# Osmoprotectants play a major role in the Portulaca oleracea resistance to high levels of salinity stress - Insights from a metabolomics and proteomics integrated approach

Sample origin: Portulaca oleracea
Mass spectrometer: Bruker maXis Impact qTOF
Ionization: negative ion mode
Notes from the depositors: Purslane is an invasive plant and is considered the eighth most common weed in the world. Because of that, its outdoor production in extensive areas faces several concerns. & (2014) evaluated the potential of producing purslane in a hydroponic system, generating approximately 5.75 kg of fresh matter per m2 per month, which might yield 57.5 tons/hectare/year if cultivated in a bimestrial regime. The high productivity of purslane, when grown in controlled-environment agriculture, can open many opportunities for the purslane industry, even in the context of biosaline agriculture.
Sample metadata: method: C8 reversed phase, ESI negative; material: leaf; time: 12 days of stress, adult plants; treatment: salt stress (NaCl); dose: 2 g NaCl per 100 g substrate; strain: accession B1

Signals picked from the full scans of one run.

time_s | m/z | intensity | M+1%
4 | 386.9 | 1.1e3 | -
4 | 325.2 | 8.3e2 | -
5 | 251.0 | 7.7e2 | -
5 | 207.0 | 2.0e3 | -
5 | 895.3 | 1.6e3 | -
5 | 895.8 | 9.1e2 | -
5 | 265.1 | 7.4e2 | -
5 | 658.9 | 7.2e2 | -
5 | 113.0 | 8.8e4 | 2
5 | 384.9 | 6.2e4 | 4
5 | 826.9 | 5.3e3 | 21
5 | 861.3 | 1.9e3 | -
5 | 793.4 | 1.3e3 | -
6 | 316.9 | 9.3e4 | 4
6 | 249.0 | 7.6e4 | 3
6 | 520.9 | 4.4e4 | 6
6 | 588.9 | 4.0e4 | 6
6 | 181.0 | 1.9e4 | 4
6 | 827.4 | 1.6e3 | -
6 | 179.0 | 5.2e2 | -
6 | 452.9 | 5.7e4 | 5
6 | 656.9 | 2.4e4 | 7
6 | 724.9 | 2.0e4 | -
6 | 860.8 | 1.5e4 | 13
6 | 996.8 | 6.4e3 | 19
6 | 894.8 | 4.5e3 | -
6 | 962.8 | 4.2e3 | -
6 | 758.9 | 3.0e3 | -
6 | 997.3 | 1.2e3 | -
6 | 759.4 | 8.8e2 | -
6 | 792.9 | 2.1e4 | 10
6 | 928.8 | 9.3e3 | 14
6 | 929.3 | 1.7e3 | -
9 | 97.0 | 7.8e2 | -
43 | 235.9 | 1.4e3 | -
45 | 614.9 | 5.0e3 | -
45 | 844.9 | 1.4e3 | -
45 | 386.9 | 2.7e4 | -
45 | 390.9 | 1.7e3 | -
45 | 846.4 | 6.4e2 | -
45 | 586.9 | 5.6e2 | -
46 | 618.9 | 2.1e3 | -
46 | 728.9 | 2.1e3 | -
46 | 117.0 | 1.4e3 | -
46 | 229.0 | 1.1e3 | -
46 | 502.9 | 2.0e4 | 32
46 | 730.9 | 2.5e3 | 74
46 | 843.9 | 1.6e3 | -
46 | 959.8 | 1.4e3 | 76
46 | 958.8 | 1.3e3 | -
46 | 960.3 | 8.1e2 | -
46 | 844.4 | 8.0e2 | -
46 | 273.0 | 1.2e5 | 23
46 | 500.9 | 3.1e4 | 52
46 | 159.0 | 2.8e4 | 12
46 | 388.9 | 1.3e4 | 29
46 | 387.9 | 1.1e4 | -
46 | 615.9 | 5.3e3 | -
46 | 131.0 | 4.5e3 | 16
46 | 729.9 | 2.0e3 | -
46 | 277.0 | 1.8e3 | -
46 | 901.8 | 1.1e3 | 81
46 | 845.4 | 1.0e3 | -
46 | 842.9 | 1.0e3 | -
46 | 787.9 | 1.0e3 | -
46 | 902.3 | 9.7e2 | 72
46 | 957.8 | 8.2e2 | -
46 | 788.4 | 6.8e2 | -
47 | 616.9 | 7.4e3 | 47
47 | 844.9 | 2.4e3 | 68
47 | 901.3 | 9.1e2 | -
47 | 959.3 | 8.2e2 | -
47 | 472.9 | 7.8e2 | -
47 | 245.0 | 6.2e2 | -
47 | 115.0 | 1.1e4 | 16
49 | 235.9 | 7.8e2 | -
49 | 242.9 | 5.0e3 | -
49 | 227.0 | 2.0e3 | -
49 | 310.9 | 1.8e3 | -
49 | 328.9 | 1.7e3 | -
49 | 244.9 | 1.5e3 | -
50 | 326.9 | 5.2e3 | 16
50 | 410.9 | 4.6e3 | -
50 | 394.9 | 2.2e3 | -
50 | 412.9 | 1.6e3 | -
50 | 348.9 | 1.5e3 | -
50 | 432.9 | 1.3e3 | -
50 | 516.8 | 1.1e3 | -
50 | 870.6 | 8.2e2 | -
51 | 196.9 | 2.9e3 | -
51 | 700.7 | 1.9e3 | -
51 | 264.9 | 1.2e3 | -
51 | 718.7 | 1.1e3 | -
51 | 282.9 | 9.4e2 | -
51 | 600.8 | 8.7e2 | -
51 | 884.6 | 8.2e2 | -
51 | 296.9 | 1.6e4 | 7
51 | 364.9 | 6.5e3 | -
51 | 448.8 | 3.7e3 | -
51 | 532.8 | 3.5e3 | -
51 | 716.7 | 1.6e3 | -
51 | 800.6 | 1.1e3 | -
51 | 702.7 | 9.5e2 | -
51 | 786.7 | 8.7e2 | -
51 | 868.6 | 8.4e2 | -
51 | 684.7 | 7.8e2 | -
51 | 380.8 | 1.1e4 | -
51 | 280.9 | 7.4e3 | -
51 | 464.8 | 5.8e3 | -
51 | 548.8 | 4.1e3 | -
51 | 212.9 | 4.0e3 | -
51 | 632.7 | 2.6e3 | -
51 | 382.8 | 2.6e3 | -
51 | 616.8 | 2.5e3 | -
51 | 466.8 | 1.9e3 | -
51 | 550.8 | 1.8e3 | -
51 | 634.7 | 1.4e3 | -
51 | 784.7 | 1.3e3 | -
51 | 534.8 | 1.2e3 | -
51 | 450.8 | 1.1e3 | -
51 | 618.8 | 1.0e3 | -
51 | 802.7 | 9.8e2 | -
51 | 952.6 | 7.9e2 | -
52 | 129.0 | 2.7e4 | -
52 | 113.0 | 1.0e4 | -
52 | 366.9 | 1.1e3 | -
53 | 207.0 | 9.6e2 | -
55 | 225.1 | 2.2e3 | -
55 | 104.0 | 1.7e3 | -
55 | 179.1 | 1.1e3 | -
56 | 132.0 | 8.3e3 | -
56 | 88.0 | 2.1e3 | -
56 | 232.9 | 7.8e2 | -
56 | 230.0 | 7.9e2 | -
56 | 333.1 | 3.3e4 | 7
56 | 259.0 | 5.7e3 | -
57 | 79.0 | 1.7e4 | -
57 | 194.9 | 3.2e3 | -
57 | 431.0 | 1.9e3 | -
57 | 357.0 | 1.4e3 | -
57 | 176.9 | 9.4e2 | -
57 | 330.9 | 6.8e2 | -
57 | 292.9 | 1.5e3 | -
58 | 146.0 | 1.6e3 | -
59 | 89.0 | 8.9e4 | -
59 | 187.0 | 6.2e3 | -
59 | 97.0 | 3.9e4 | -
59 | 413.1 | 9.9e2 | -
60 | 195.1 | 2.2e3 | -
60 | 99.0 | 1.5e3 | -
60 | 202.9 | 1.2e3 | -
60 | 277.0 | 8.5e2 | -
60 | 290.1 | 2.1e3 | -
60 | 185.0 | 2.1e3 | -
60 | 133.0 | 1.6e3 | -
60 | 103.9 | 1.5e3 | -
60 | 289.0 | 1.1e3 | -
60 | 339.0 | 6.4e2 | -
60 | 383.1 | 6.0e2 | -
60 | 89.0 | 1.3e5 | 2
60 | 291.1 | 1.0e4 | 9
60 | 307.0 | 2.5e3 | -
60 | 165.0 | 1.1e3 | -
61 | 231.9 | 4.3e3 | -
61 | 235.0 | 2.0e3 | -
61 | 355.1 | 1.9e3 | -
61 | 309.1 | 1.3e3 | -
61 | 411.1 | 7.6e2 | -
61 | 87.9 | 6.1e3 | -
61 | 427.1 | 2.8e3 | -
61 | 351.9 | 1.3e3 | -
61 | 426.1 | 7.2e2 | -
61 | 191.0 | 5.0e3 | -
61 | 85.0 | 2.2e3 | -
62 | 209.0 | 6.5e4 | 5
62 | 187.9 | 2.1e3 | -
62 | 419.1 | 1.4e3 | -
62 | 193.1 | 9.5e2 | -
62 | 245.0 | 6.3e3 | -
62 | 239.1 | 8.8e2 | -
63 | 179.1 | 7.2e2 | -
63 | 149.0 | 7.9e2 | -
64 | 223.0 | 4.3e3 | -
65 | 517.1 | 1.4e3 | -
65 | 457.1 | 6.4e2 | -
66 | 355.1 | 1.3e3 | -
67 | 135.0 | 6.0e2 | -
68 | 221.0 | 1.3e3 | -
70 | 535.0 | 7.7e2 | -
71 | 565.0 | 3.8e3 | -
72 | 283.1 | 3.8e3 | -
72 | 439.1 | 2.1e3 | -
72 | 179.1 | 7.0e2 | -
72 | 341.1 | 6.6e4 | 10
72 | 387.1 | 1.7e4 | 15
72 | 431.1 | 9.1e3 | 14
72 | 313.1 | 4.9e3 | 20
72 | 683.2 | 2.8e3 | -
72 | 484.0 | 1.1e3 | -
72 | 589.2 | 7.6e2 | -
